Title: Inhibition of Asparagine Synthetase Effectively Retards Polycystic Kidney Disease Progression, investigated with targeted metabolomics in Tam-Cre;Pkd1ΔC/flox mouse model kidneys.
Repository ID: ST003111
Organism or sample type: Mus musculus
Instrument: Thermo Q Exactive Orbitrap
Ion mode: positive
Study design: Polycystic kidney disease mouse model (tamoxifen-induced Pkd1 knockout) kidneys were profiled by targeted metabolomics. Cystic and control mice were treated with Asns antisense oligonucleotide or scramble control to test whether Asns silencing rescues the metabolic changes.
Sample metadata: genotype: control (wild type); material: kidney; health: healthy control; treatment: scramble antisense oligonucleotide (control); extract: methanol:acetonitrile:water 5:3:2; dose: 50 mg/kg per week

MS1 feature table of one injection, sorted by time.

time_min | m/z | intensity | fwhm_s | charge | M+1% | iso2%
3.09 | 126.066 | 6.7e4 | 5 | - | - | -
3.09 | 804.552 | 1.5e6 | 2 | 1 | 47 | -
3.09 | 828.552 | 9.6e5 | 3 | 1 | 58 | -
3.09 | 756.552 | 7.7e5 | 2 | 1 | 41 | -
3.09 | 814.573 | 7.4e5 | 2 | 1 | 51 | -
3.09 | 780.552 | 5.6e5 | 2 | 1 | 50 | -
3.09 | 856.583 | 2.1e5 | 2 | 1 | 48 | 25
3.09 | 840.588 | 1.2e5 | 2 | 1 | 57 | -
3.09 | 776.559 | 1.1e5 | 29 | - | - | -
3.09 | 838.573 | 1.0e5 | 2 | 1 | 57 | -
3.09 | 778.537 | 9.6e4 | 1 | 1 | 44 | -
3.09 | 788.557 | 9.3e4 | 2 | 1 | 59 | -
3.09 | 854.568 | 8.6e4 | 2 | 1 | 45 | -
3.09 | 456.405 | 8.5e4 | 11 | - | - | -
3.09 | 820.526 | 8.5e4 | 4 | - | - | -
3.09 | 726.561 | 7.1e4 | 4 | - | - | -
3.10 | 175.098 | 2.1e5 | 3 | - | - | -
3.10 | 554.059 | 9.6e4 | 2 | 3 | 71 | -
3.10 | 181.108 | 8.3e4 | 2 | - | - | -
3.10 | 591.748 | 7.9e4 | 2 | 3 | 78 | -
3.10 | 216.124 | 7.6e4 | 2 | - | - | -
3.10 | 159.067 | 6.9e4 | 2 | - | - | -
3.10 | 95.061 | 5.1e5 | 9 | - | - | -
3.10 | 228.196 | 1.7e5 | 2 | - | - | -
3.10 | 539.050 | 9.2e4 | 2 | 3 | 113 | -
3.11 | 244.191 | 9.7e4 | 2 | - | - | -
3.11 | 226.180 | 8.8e4 | 2 | - | - | -
3.11 | 96.068 | 2.6e5 | 5 | - | - | -
3.12 | 123.079 | 1.1e6 | 9 | - | - | -
3.12 | 121.064 | 2.1e5 | 5 | - | - | -
3.12 | 135.079 | 1.8e5 | 8 | - | - | -
3.12 | 577.072 | 7.4e4 | 2 | 3 | 128 | -
3.12 | 104.107 | 1.1e5 | 1 | - | - | -
3.13 | 562.397 | 9.2e4 | 2 | 3 | 92 | -
3.13 | 450.379 | 7.7e4 | 3 | - | - | -
3.13 | 522.437 | 2.5e5 | 2 | 1 | 34 | -
3.13 | 420.293 | 1.5e5 | 2 | 1 | 28 | -
3.14 | 87.092 | 1.4e6 | 5 | 1 | 3 | -
3.14 | 755.531 | 1.0e5 | 2 | 2 | 104 | -
3.14 | 126.103 | 9.5e5 | 5 | - | - | -
